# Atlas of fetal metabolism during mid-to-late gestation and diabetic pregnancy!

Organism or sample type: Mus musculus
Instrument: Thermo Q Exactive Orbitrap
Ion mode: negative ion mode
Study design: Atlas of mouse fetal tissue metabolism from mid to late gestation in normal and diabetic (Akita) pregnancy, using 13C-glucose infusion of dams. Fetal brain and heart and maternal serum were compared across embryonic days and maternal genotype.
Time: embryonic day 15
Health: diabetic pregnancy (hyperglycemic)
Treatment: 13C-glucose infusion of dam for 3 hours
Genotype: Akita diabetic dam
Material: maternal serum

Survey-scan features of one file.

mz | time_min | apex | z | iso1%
174.945 | 11.57 | 1.0e5 | - | -
248.022 | 11.57 | 8.0e4 | - | -
286.012 | 11.57 | 3.5e4 | - | -
290.028 | 11.57 | 2.6e4 | - | -
204.032 | 11.57 | 2.5e4 | - | -
260.891 | 11.57 | 2.2e4 | - | -
167.942 | 11.57 | 1.5e4 | - | -
134.924 | 11.57 | 1.3e4 | - | -
362.020 | 11.57 | 1.3e4 | - | -
270.004 | 11.57 | 1.2e4 | - | -
118.950 | 11.63 | 9.8e4 | - | -
184.966 | 11.63 | 8.8e4 | - | -
136.960 | 11.63 | 5.8e4 | - | -
138.940 | 11.63 | 4.1e4 | - | -
236.920 | 11.63 | 2.2e4 | - | -
244.904 | 11.63 | 2.1e4 | - | -
272.018 | 11.63 | 1.9e4 | - | -
351.011 | 11.63 | 1.6e4 | - | -
162.959 | 11.63 | 1.4e4 | - | -
467.955 | 11.63 | 1.3e4 | - | -
220.898 | 11.63 | 1.3e4 | - | -
237.090 | 11.63 | 1.2e4 | - | -
158.942 | 11.70 | 1.2e5 | - | -
206.045 | 11.70 | 8.0e4 | - | -
224.914 | 11.70 | 6.6e4 | - | -
228.930 | 11.70 | 5.8e4 | - | -
204.912 | 11.70 | 5.6e4 | - | -
206.948 | 11.70 | 4.7e4 | - | -
196.927 | 11.70 | 4.3e4 | - | -
134.971 | 11.70 | 3.1e4 | - | -
180.951 | 11.70 | 2.7e4 | - | -
233.029 | 11.70 | 2.7e4 | - | -
174.916 | 11.70 | 2.7e4 | - | -
264.907 | 11.70 | 2.4e4 | - | -
214.938 | 11.70 | 2.1e4 | - | -
238.909 | 11.70 | 1.9e4 | - | -
312.010 | 11.70 | 1.9e4 | - | -
240.889 | 11.70 | 1.9e4 | - | -
307.994 | 11.70 | 1.5e4 | - | -
176.941 | 11.70 | 1.4e4 | - | -
219.939 | 11.70 | 1.3e4 | - | -
400.859 | 11.70 | 1.3e4 | - | -
194.951 | 11.70 | 1.3e4 | - | -
274.905 | 11.70 | 1.2e4 | - | -
258.902 | 11.70 | 1.2e4 | - | -
122.966 | 11.75 | 1.9e5 | - | -
188.938 | 11.75 | 1.2e5 | - | -
140.976 | 11.75 | 7.2e4 | - | -
231.991 | 11.75 | 6.6e4 | - | -
250.946 | 11.75 | 4.8e4 | - | -
328.923 | 11.75 | 4.1e4 | - | -
184.985 | 11.75 | 3.2e4 | - | -
320.894 | 11.75 | 2.9e4 | - | -
194.939 | 11.75 | 2.4e4 | - | -
254.918 | 11.75 | 2.4e4 | - | -
314.885 | 11.75 | 2.2e4 | - | -
140.964 | 11.75 | 2.0e4 | - | -
300.901 | 11.75 | 1.7e4 | - | -
280.901 | 11.75 | 1.7e4 | - | -
234.931 | 11.75 | 1.2e4 | - | -
398.871 | 11.75 | 1.2e4 | - | -
358.879 | 11.75 | 1.1e4 | - | -
310.876 | 11.75 | 1.1e4 | - | -
394.076 | 11.81 | 3.2e4 | - | -
93.033 | 11.81 | 3.0e4 | - | -
182.947 | 11.81 | 2.4e4 | - | -
182.942 | 11.81 | 2.0e4 | - | -
297.916 | 11.81 | 1.4e4 | - | -
360.867 | 11.81 | 1.3e4 | - | -
260.928 | 11.81 | 1.3e4 | - | -
350.086 | 11.81 | 1.3e4 | - | -
169.086 | 11.81 | 1.2e4 | - | -
202.050 | 11.81 | 1.2e4 | - | -
178.902 | 11.81 | 1.1e4 | - | -
323.144 | 11.87 | 3.2e4 | - | -
182.980 | 11.87 | 1.9e4 | - | -
153.065 | 11.93 | 7.3e4 | - | -
287.038 | 11.93 | 6.8e4 | - | -
182.899 | 11.93 | 5.3e4 | - | -
303.012 | 11.93 | 1.3e4 | - | -
183.027 | 11.99 | 9.2e4 | - | -
94.991 | 11.99 | 8.3e4 | - | -
246.990 | 11.99 | 7.2e4 | - | -
185.026 | 11.99 | 3.0e4 | - | -
307.028 | 11.99 | 1.9e4 | - | -
182.976 | 11.99 | 1.9e4 | - | -
135.055 | 11.99 | 1.8e4 | - | -
79.955 | 11.99 | 1.2e4 | - | -
374.133 | 11.99 | 1.1e4 | - | -
291.054 | 12.04 | 6.6e4 | - | -
385.014 | 12.04 | 5.2e4 | - | -
182.928 | 12.04 | 2.9e4 | - | -
196.893 | 12.04 | 1.9e4 | - | -
359.093 | 12.04 | 1.6e4 | - | -
195.050 | 12.04 | 1.6e4 | - | -
230.075 | 12.04 | 1.4e4 | - | -
381.087 | 12.04 | 1.4e4 | - | -
101.059 | 12.10 | 3.9e5 | - | -
145.077 | 12.10 | 1.9e5 | - | -
433.143 | 12.10 | 1.6e5 | 1 | 11
145.090 | 12.10 | 1.4e5 | - | -
251.061 | 12.10 | 1.3e5 | 1 | 8
182.937 | 12.10 | 1.1e5 | - | -
481.271 | 12.10 | 8.8e4 | - | -
308.056 | 12.10 | 8.2e4 | - | -
216.927 | 12.10 | 7.6e4 | - | -
306.075 | 12.10 | 7.4e4 | - | -
334.140 | 12.10 | 7.0e4 | - | -
329.158 | 12.10 | 6.9e4 | - | -
145.121 | 12.10 | 6.7e4 | - | -
245.053 | 12.10 | 5.1e4 | - | -
223.087 | 12.10 | 4.8e4 | - | -
145.073 | 12.10 | 3.8e4 | - | -
343.033 | 12.10 | 3.7e4 | - | -
476.143 | 12.10 | 3.5e4 | - | -
199.068 | 12.10 | 3.3e4 | - | -
601.230 | 12.10 | 3.2e4 | - | -
165.063 | 12.10 | 3.0e4 | - | -
145.084 | 12.10 | 3.0e4 | - | -
455.125 | 12.10 | 2.7e4 | - | -
591.122 | 12.10 | 2.6e4 | - | -
459.277 | 12.10 | 2.6e4 | - | -
145.086 | 12.10 | 2.6e4 | - | -
369.150 | 12.10 | 2.5e4 | - | -
249.148 | 12.10 | 2.3e4 | - | -
574.068 | 12.10 | 2.2e4 | - | -
181.057 | 12.10 | 2.0e4 | - | -
615.093 | 12.10 | 2.0e4 | - | -
359.106 | 12.10 | 1.9e4 | - | -
118.925 | 12.10 | 1.9e4 | - | -
377.160 | 12.10 | 1.8e4 | - | -
553.101 | 12.10 | 1.8e4 | - | -
428.995 | 12.10 | 1.6e4 | - | -
184.060 | 12.10 | 1.5e4 | - | -
170.081 | 12.10 | 1.4e4 | - | -
141.065 | 12.10 | 1.3e4 | - | -
251.962 | 12.10 | 1.2e4 | - | -
596.050 | 12.10 | 1.2e4 | - | -
535.126 | 12.10 | 1.2e4 | - | -
361.082 | 12.10 | 1.2e4 | - | -
237.123 | 12.16 | 3.5e5 | - | -
229.079 | 12.16 | 3.0e5 | 1 | 8
169.097 | 12.16 | 2.6e5 | 1 | 8
145.116 | 12.16 | 1.9e5 | - | -
291.203 | 12.16 | 1.8e5 | 1 | 11
353.177 | 12.16 | 1.7e5 | 1 | 12
145.050 | 12.16 | 1.6e5 | - | -
145.092 | 12.16 | 1.5e5 | - | -
145.142 | 12.16 | 1.4e5 | - | -
145.079 | 12.16 | 1.4e5 | - | -
241.085 | 12.16 | 1.3e5 | - | -
243.074 | 12.16 | 1.3e5 | - | -
146.094 | 12.16 | 1.0e5 | - | -
145.102 | 12.16 | 8.9e4 | - | -
182.896 | 12.16 | 8.7e4 | - | -
419.148 | 12.16 | 8.3e4 | 1 | 17
269.072 | 12.16 | 8.2e4 | - | -
345.058 | 12.16 | 7.7e4 | - | -
117.927 | 12.16 | 7.1e4 | - | -
356.185 | 12.16 | 7.0e4 | - | -
397.166 | 12.16 | 6.8e4 | - | -
331.182 | 12.16 | 6.4e4 | 1 | 22
281.030 | 12.16 | 5.9e4 | - | -
351.181 | 12.16 | 5.8e4 | - | -
154.060 | 12.16 | 5.6e4 | - | -
423.035 | 12.16 | 4.5e4 | - | -
145.088 | 12.16 | 4.5e4 | - | -
479.275 | 12.16 | 4.4e4 | - | -
267.035 | 12.16 | 4.3e4 | - | -
115.919 | 12.16 | 3.9e4 | - | -
325.160 | 12.16 | 3.9e4 | - | -
449.117 | 12.16 | 3.7e4 | - | -
201.063 | 12.16 | 3.5e4 | - | -
413.138 | 12.16 | 3.5e4 | - | -
190.991 | 12.16 | 3.3e4 | - | -
521.263 | 12.16 | 3.3e4 | - | -
447.006 | 12.16 | 3.3e4 | - | -
245.022 | 12.16 | 3.0e4 | - | -
114.932 | 12.16 | 2.9e4 | - | -
145.104 | 12.16 | 2.9e4 | - | -
327.048 | 12.16 | 2.6e4 | - | -
356.896 | 12.16 | 2.6e4 | - | -
457.018 | 12.16 | 2.5e4 | - | -
425.024 | 12.16 | 2.5e4 | - | -
411.148 | 12.16 | 2.4e4 | - | -
435.122 | 12.16 | 2.3e4 | - | -
184.953 | 12.16 | 2.3e4 | - | -
191.009 | 12.16 | 2.2e4 | - | -
143.081 | 12.16 | 2.2e4 | - | -
371.174 | 12.16 | 2.2e4 | - | -
524.983 | 12.16 | 2.1e4 | - | -
545.247 | 12.16 | 2.1e4 | - | -
270.007 | 12.16 | 1.9e4 | - | -
475.133 | 12.16 | 1.9e4 | - | -
344.062 | 12.16 | 1.9e4 | - | -
94.969 | 12.16 | 1.9e4 | - | -
367.040 | 12.16 | 1.9e4 | - | -
285.092 | 12.16 | 1.8e4 | - | -
286.933 | 12.16 | 1.8e4 | - | -
188.092 | 12.16 | 1.6e4 | - | -
497.244 | 12.16 | 1.6e4 | - | -
587.234 | 12.16 | 1.6e4 | - | -
285.015 | 12.16 | 1.5e4 | - | -
118.903 | 12.16 | 1.5e4 | - | -
146.044 | 12.16 | 1.4e4 | - | -
429.158 | 12.16 | 1.4e4 | - | -
351.018 | 12.16 | 1.4e4 | - | -
226.107 | 12.16 | 1.3e4 | - | -
316.888 | 12.16 | 1.3e4 | - | -
185.117 | 12.16 | 1.3e4 | - | -
595.093 | 12.16 | 1.3e4 | - | -
504.984 | 12.16 | 1.3e4 | - | -
96.979 | 12.16 | 1.3e4 | - | -
203.055 | 12.16 | 1.2e4 | - | -
319.062 | 12.21 | 4.3e5 | - | -
194.904 | 12.21 | 2.6e5 | - | -
145.091 | 12.21 | 1.0e5 | - | -
427.006 | 12.21 | 4.5e4 | - | -
278.919 | 12.21 | 4.2e4 | - | -
168.048 | 12.21 | 4.2e4 | - | -
320.061 | 12.21 | 3.9e4 | - | -
195.904 | 12.21 | 3.8e4 | - | -
118.049 | 12.21 | 3.4e4 | - | -
349.029 | 12.21 | 2.8e4 | - | -
321.058 | 12.21 | 2.7e4 | - | -
252.923 | 12.21 | 2.5e4 | - | -
397.039 | 12.21 | 2.3e4 | - | -
120.011 | 12.21 | 2.3e4 | - | -
445.017 | 12.21 | 2.2e4 | - | -
417.153 | 12.21 | 1.8e4 | - | -
301.064 | 12.21 | 1.7e4 | - | -
265.045 | 12.21 | 1.7e4 | - | -
338.885 | 12.21 | 1.6e4 | - | -
192.910 | 12.21 | 1.3e4 | - | -
293.078 | 12.21 | 1.3e4 | - | -
138.909 | 12.21 | 1.2e4 | - | -
196.902 | 12.21 | 1.2e4 | - | -
172.108 | 12.21 | 1.2e4 | - | -
203.087 | 12.27 | 3.9e4 | - | -
293.175 | 12.27 | 2.9e4 | - | -
260.909 | 12.27 | 1.5e4 | - | -
389.022 | 12.27 | 1.5e4 | - | -
243.080 | 12.27 | 1.3e4 | - | -
191.049 | 12.32 | 2.1e4 | - | -
357.025 | 12.32 | 1.9e4 | - | -
466.999 | 12.32 | 1.9e4 | - | -
379.041 | 12.32 | 1.3e4 | - | -
94.991 | 12.37 | 9.6e4 | - | -
286.012 | 12.37 | 1.4e4 | - | -
272.991 | 12.43 | 4.7e4 | - | -
363.172 | 12.43 | 2.9e4 | - | -
319.208 | 12.43 | 1.3e4 | - | -
341.190 | 12.48 | 1.1e5 | 1 | 14
391.039 | 12.48 | 1.3e4 | - | -
293.062 | 12.54 | 1.6e5 | 1 | 7
395.046 | 12.54 | 1.9e4 | - | -
173.109 | 12.54 | 1.8e4 | - | -
309.036 | 12.54 | 1.5e4 | - | -
453.029 | 12.54 | 1.3e4 | - | -
371.039 | 12.54 | 1.3e4 | - | -
475.012 | 12.54 | 1.1e4 | - | -
521.325 | 12.59 | 3.9e5 | 1 | 21
271.080 | 12.59 | 1.8e5 | 1 | 8
174.100 | 12.59 | 1.4e5 | - | -
543.308 | 12.59 | 1.1e5 | 1 | 21
178.058 | 12.59 | 1.1e5 | - | -
384.191 | 12.59 | 1.1e5 | 1 | 16
445.191 | 12.59 | 9.8e4 | 1 | 16
695.436 | 12.59 | 7.5e4 | - | -
211.059 | 12.59 | 7.4e4 | - | -
183.030 | 12.59 | 6.7e4 | - | -
373.064 | 12.59 | 6.6e4 | 1 | 13
156.076 | 12.59 | 6.3e4 | - | -
467.173 | 12.59 | 5.6e4 | - | -
385.170 | 12.59 | 4.5e4 | - | -
619.302 | 12.59 | 4.5e4 | - | -
362.146 | 12.59 | 3.9e4 | - | -
355.054 | 12.59 | 3.8e4 | - | -
475.160 | 12.59 | 3.2e4 | - | -
377.036 | 12.59 | 2.9e4 | - | -
455.013 | 12.59 | 2.9e4 | - | -
558.301 | 12.59 | 2.8e4 | - | -
583.325 | 12.59 | 2.5e4 | - | -
295.041 | 12.59 | 2.4e4 | - | -
485.024 | 12.59 | 2.3e4 | - | -
641.284 | 12.59 | 2.2e4 | - | -
250.144 | 12.59 | 1.9e4 | - | -
580.283 | 12.59 | 1.8e4 | - | -
587.271 | 12.59 | 1.6e4 | - | -
529.164 | 12.59 | 1.5e4 | - | -
547.175 | 12.59 | 1.5e4 | - | -
569.158 | 12.59 | 1.4e4 | - | -
321.084 | 12.59 | 1.3e4 | - | -
391.166 | 12.59 | 1.3e4 | - | -
241.001 | 12.59 | 1.2e4 | - | -
235.078 | 12.65 | 1.6e5 | 1 | 7
391.178 | 12.65 | 1.4e5 | 1 | 15
257.086 | 12.65 | 9.9e4 | 1 | 9
173.077 | 12.65 | 9.2e4 | - | -
173.097 | 12.65 | 6.9e4 | - | -
173.095 | 12.65 | 6.5e4 | - | -
565.289 | 12.65 | 6.1e4 | 1 | 25
173.130 | 12.65 | 5.5e4 | - | -
451.041 | 12.65 | 4.4e4 | - | -
213.083 | 12.65 | 3.7e4 | - | -
251.093 | 12.65 | 3.4e4 | - | -
717.419 | 12.65 | 3.0e4 | - | -
489.155 | 12.65 | 2.7e4 | - | -
407.152 | 12.65 | 2.6e4 | - | -
407.047 | 12.65 | 2.3e4 | - | -
347.068 | 12.65 | 2.3e4 | - | -
251.052 | 12.65 | 2.2e4 | - | -
329.070 | 12.65 | 2.0e4 | - | -
173.133 | 12.65 | 2.0e4 | - | -
273.060 | 12.65 | 1.8e4 | - | -
372.068 | 12.65 | 1.7e4 | - | -
156.065 | 12.65 | 1.7e4 | - | -
435.168 | 12.65 | 1.5e4 | - | -
433.172 | 12.65 | 1.4e4 | - | -
417.028 | 12.65 | 1.4e4 | - | -
387.111 | 12.65 | 1.3e4 | - | -
450.045 | 12.65 | 1.3e4 | - | -
629.124 | 12.65 | 1.2e4 | - | -
313.098 | 12.65 | 1.2e4 | - | -
279.067 | 12.71 | 1.0e5 | - | -
182.955 | 12.71 | 8.3e4 | - | -
301.049 | 12.71 | 7.3e4 | - | -
173.080 | 12.71 | 7.0e4 | - | -
173.162 | 12.71 | 6.7e4 | - | -
315.044 | 12.71 | 4.5e4 | - | -
173.072 | 12.71 | 2.3e4 | - | -
104.998 | 12.71 | 2.0e4 | - | -
253.075 | 12.71 | 1.8e4 | - | -
196.082 | 12.71 | 1.2e4 | - | -
138.986 | 12.76 | 4.4e4 | - | -
476.994 | 12.76 | 1.8e4 | - | -
337.026 | 12.76 | 1.5e4 | - | -
317.023 | 12.76 | 1.4e4 | - | -
341.042 | 12.76 | 1.2e4 | - | -
182.987 | 12.87 | 7.6e4 | - | -
185.028 | 12.87 | 2.6e4 | - | -
173.044 | 12.87 | 2.1e4 | - | -
383.212 | 12.87 | 1.9e4 | - | -
361.230 | 12.87 | 1.4e4 | - | -
241.964 | 12.87 | 1.2e4 | - | -
183.030 | 12.93 | 8.2e4 | - | -
164.982 | 12.93 | 3.6e4 | - | -
317.872 | 12.93 | 2.9e4 | - | -
163.986 | 12.93 | 2.1e4 | - | -
94.969 | 12.93 | 1.7e4 | - | -
302.927 | 12.93 | 1.5e4 | - | -
276.931 | 12.98 | 1.1e5 | - | -
160.968 | 12.98 | 2.2e4 | - | -
242.960 | 12.98 | 2.2e4 | - | -
196.974 | 12.98 | 1.8e4 | - | -
186.964 | 12.98 | 1.6e4 | - | -
112.936 | 13.04 | 2.4e5 | - | -
198.953 | 13.04 | 1.7e5 | - | -
209.100 | 13.04 | 1.5e5 | 1 | 7
220.935 | 13.04 | 9.6e4 | - | -
249.093 | 13.04 | 3.2e4 | - | -
307.078 | 13.04 | 2.9e4 | - | -
285.096 | 13.04 | 2.3e4 | - | -
293.083 | 13.04 | 2.0e4 | - | -
315.065 | 13.04 | 2.0e4 | - | -
180.951 | 13.04 | 1.8e4 | - | -
225.075 | 13.04 | 1.4e4 | - | -
398.206 | 13.04 | 1.3e4 | - | -
258.920 | 13.10 | 1.1e5 | - | -
260.928 | 13.10 | 2.7e4 | - | -
182.998 | 13.10 | 2.7e4 | - | -
182.947 | 13.10 | 2.3e4 | - | -
199.952 | 13.10 | 2.0e4 | - | -
259.919 | 13.10 | 1.9e4 | - | -
360.867 | 13.10 | 1.6e4 | - | -
264.943 | 13.10 | 1.5e4 | - | -
329.059 | 13.10 | 1.4e4 | - | -
170.092 | 13.10 | 1.2e4 | - | -
192.074 | 13.10 | 1.2e4 | - | -
182.956 | 13.15 | 8.0e4 | - | -
257.924 | 13.15 | 3.2e4 | - | -
380.904 | 13.15 | 2.1e4 | - | -
300.902 | 13.15 | 1.8e4 | - | -
278.927 | 13.15 | 1.2e4 | - | -
200.950 | 13.15 | 1.2e4 | - | -
320.894 | 13.21 | 5.5e4 | - | -
197.956 | 13.21 | 4.6e4 | - | -
275.934 | 13.21 | 3.0e4 | - | -
182.942 | 13.21 | 1.5e4 | - | -
400.859 | 13.21 | 1.2e4 | - | -
298.912 | 13.27 | 1.1e5 | 1 | 19
219.938 | 13.27 | 2.8e4 | - | -
319.898 | 13.33 | 1.9e4 | - | -
238.986 | 13.33 | 1.6e4 | - | -
378.878 | 13.33 | 1.2e4 | - | -
182.983 | 13.33 | 1.1e4 | - | -
254.980 | 13.39 | 1.4e5 | - | -
183.030 | 13.39 | 5.4e4 | - | -
360.886 | 13.39 | 2.1e4 | - | -
232.975 | 13.39 | 1.7e4 | - | -
